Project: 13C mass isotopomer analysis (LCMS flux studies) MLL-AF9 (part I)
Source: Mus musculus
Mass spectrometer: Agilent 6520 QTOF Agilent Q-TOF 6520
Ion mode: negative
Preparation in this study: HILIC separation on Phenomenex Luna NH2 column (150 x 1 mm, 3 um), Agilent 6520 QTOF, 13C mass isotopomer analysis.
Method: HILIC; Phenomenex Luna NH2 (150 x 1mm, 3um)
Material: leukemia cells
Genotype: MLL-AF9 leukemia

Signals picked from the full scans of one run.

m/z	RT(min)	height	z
753.556	2.23	4.4e3	-
712.620	2.23	4.1e3	-
690.587	2.23	3.9e3	-
755.550	2.23	3.4e3	-
437.310	2.23	3.4e3	-
827.572	2.23	3.2e3	1
696.632	2.23	3.0e3	1
616.543	2.23	1.8e3	-
831.601	2.23	1.5e3	-
849.676	2.24	3.5e3	-
827.588	2.24	3.2e3	-
709.616	2.24	3.2e3	-
391.266	2.24	2.6e3	-
714.625	2.24	2.5e3	-
739.557	2.24	2.2e3	-
698.619	2.24	2.2e3	-
767.563	2.24	1.6e3	-
821.643	2.26	6.0e3	-
709.513	2.26	4.9e3	-
322.076	2.26	4.4e3	-
614.554	2.26	4.3e3	-
752.573	2.26	3.9e3	-
390.829	2.26	3.9e3	-
805.990	2.26	3.6e3	-
645.574	2.26	3.1e3	-
639.515	2.26	2.8e3	-
589.170	2.26	2.7e3	-
749.590	2.26	2.6e3	-
618.495	2.26	2.4e3	1
695.649	2.26	2.2e3	-
958.981	2.26	1.7e3	-
590.481	2.26	1.4e3	-
855.983	2.26	1.4e3	-
730.591	2.26	1.3e3	-
771.588	2.26	1.2e3	-
685.437	2.28	5.9e3	1
705.561	2.28	5.5e3	-
119.035	2.28	5.3e3	-
397.093	2.28	5.0e3	-
695.177	2.28	4.7e3	1
1092.253	2.28	3.9e3	1
388.830	2.28	3.9e3	-
1089.252	2.28	3.8e3	1
617.500	2.28	3.8e3	-
575.121	2.28	3.6e3	1
424.792	2.28	3.6e3	-
755.562	2.28	3.6e3	-
392.830	2.28	3.2e3	-
640.572	2.28	3.2e3	-
455.063	2.28	2.9e3	-
426.791	2.28	2.6e3	-
615.536	2.28	2.4e3	-
385.069	2.28	2.2e3	-
731.582	2.28	1.9e3	-
386.833	2.28	1.7e3	-
747.379	2.28	1.6e3	1
433.141	2.28	1.5e3	-
875.707	2.28	1.2e3	-
345.119	2.29	6.0e3	-
359.117	2.29	6.0e3	1
468.323	2.29	4.7e3	-
674.595	2.29	3.7e3	-
439.290	2.29	2.8e3	-
452.164	2.29	2.5e3	-
249.161	2.29	2.1e3	-
134.894	2.29	1.3e3	-
713.190	2.31	4.7e3	-
659.202	2.31	4.5e3	-
369.243	2.31	3.8e3	-
272.101	2.31	3.6e3	-
273.152	2.31	3.5e3	-
211.079	2.31	3.3e3	-
539.140	2.31	2.8e3	-
455.330	2.31	2.7e3	-
628.368	2.33	6.0e3	1
536.322	2.33	4.6e3	-
574.311	2.33	4.3e3	-
478.296	2.33	4.3e3	1
327.031	2.33	3.4e3	-
894.944	2.33	2.3e3	-
477.371	2.33	2.2e3	-
391.287	2.34	6.0e3	1
1037.671	2.34	5.8e3	1
224.068	2.34	4.8e3	-
281.246	2.34	4.2e3	-
1079.686	2.34	4.1e3	-
1077.698	2.34	4.0e3	-
624.384	2.34	2.8e3	-
944.941	2.34	2.6e3	-
597.364	2.34	2.3e3	-
844.944	2.34	2.3e3	-
227.200	2.34	2.2e3	-
794.950	2.34	2.2e3	-
704.449	2.34	2.1e3	-
744.953	2.34	2.1e3	-
168.042	2.34	1.8e3	-
694.956	2.34	1.8e3	-
484.321	2.34	1.7e3	-
513.326	2.34	1.6e3	-
135.046	2.34	1.3e3	-
1082.697	2.36	3.0e3	-
512.343	2.36	1.7e3	-
644.957	2.36	1.5e3	-
1097.648	2.36	1.3e3	-
594.960	2.36	1.2e3	-
1040.689	2.38	5.5e3	1
134.047	2.38	4.2e3	-
588.261	2.38	3.6e3	1
356.104	2.38	2.6e3	-
1067.703	2.38	2.5e3	-
296.083	2.38	2.1e3	-
241.084	2.38	1.9e3	-
1085.692	2.38	1.7e3	-
586.369	2.39	5.9e3	1
616.289	2.39	3.9e3	1
592.254	2.39	1.6e3	-
632.263	2.39	1.4e3	-
682.429	2.41	4.8e3	1
660.417	2.41	1.5e3	-
634.265	2.41	1.3e3	-
612.417	2.43	3.3e3	-
374.139	2.43	2.9e3	-
758.500	2.43	1.9e3	-
497.256	2.43	1.3e3	-
614.400	2.44	5.0e3	1
782.517	2.44	3.8e3	1
836.616	2.44	2.9e3	-
780.544	2.44	2.2e3	1
832.567	2.44	2.1e3	1
616.382	2.44	2.0e3	-
640.410	2.44	1.9e3	-
539.252	2.44	1.5e3	-
380.977	2.44	1.4e3	-
330.976	2.44	1.3e3	-
809.546	2.46	2.4e3	-
756.502	2.46	2.2e3	-
673.478	2.46	2.2e3	-
305.082	2.46	1.9e3	-
778.568	2.46	1.8e3	1
817.601	2.46	1.5e3	-
696.442	2.46	1.4e3	-
642.426	2.48	5.8e3	1
847.646	2.48	5.1e3	1
790.595	2.48	5.0e3	1
670.423	2.48	4.2e3	1
647.465	2.48	4.1e3	-
821.626	2.48	4.1e3	-
776.557	2.48	3.0e3	-
655.502	2.48	2.3e3	-
766.533	2.48	2.1e3	1
860.621	2.48	1.7e3	-
666.471	2.48	1.7e3	-
662.527	2.48	1.5e3	-
411.106	2.48	1.3e3	-
808.555	2.49	4.5e3	-
618.390	2.49	3.8e3	-
674.507	2.49	2.0e3	-
675.504	2.49	2.0e3	1
433.139	2.49	1.9e3	-
489.279	2.49	1.8e3	-
694.464	2.49	1.5e3	-
230.985	2.49	1.4e3	-
834.617	2.51	6.0e3	-
780.553	2.51	2.5e3	-
369.241	2.51	2.4e3	-
619.422	2.51	2.2e3	-
418.175	2.51	1.9e3	-
263.047	2.51	1.3e3	-
249.974	2.51	1.3e3	-
372.155	2.51	1.3e3	-
473.281	2.53	5.3e3	1
772.480	2.53	4.4e3	1
349.241	2.53	3.0e3	-
768.545	2.53	2.4e3	-
648.465	2.53	2.4e3	1
377.271	2.53	1.5e3	-
280.983	2.53	1.4e3	-
794.532	2.54	4.4e3	1
335.225	2.54	3.9e3	-
881.502	2.54	2.8e3	1
258.920	2.54	2.6e3	-
777.563	2.54	1.6e3	-
720.480	2.54	1.5e3	-
599.384	2.54	1.4e3	-
598.399	2.54	1.4e3	-
856.537	2.54	1.3e3	-
351.219	2.56	4.3e3	-
572.382	2.56	2.9e3	1
729.558	2.56	2.5e3	-
858.591	2.56	1.9e3	-
345.087	2.56	1.3e3	-
528.274	2.58	5.2e3	1
247.040	2.58	3.7e3	-
835.607	2.58	2.8e3	-
709.482	2.58	1.3e3	-
465.145	2.59	3.7e3	-
425.258	2.59	3.1e3	-
839.497	2.59	2.1e3	1
624.417	2.59	2.1e3	-
368.977	2.59	1.9e3	-
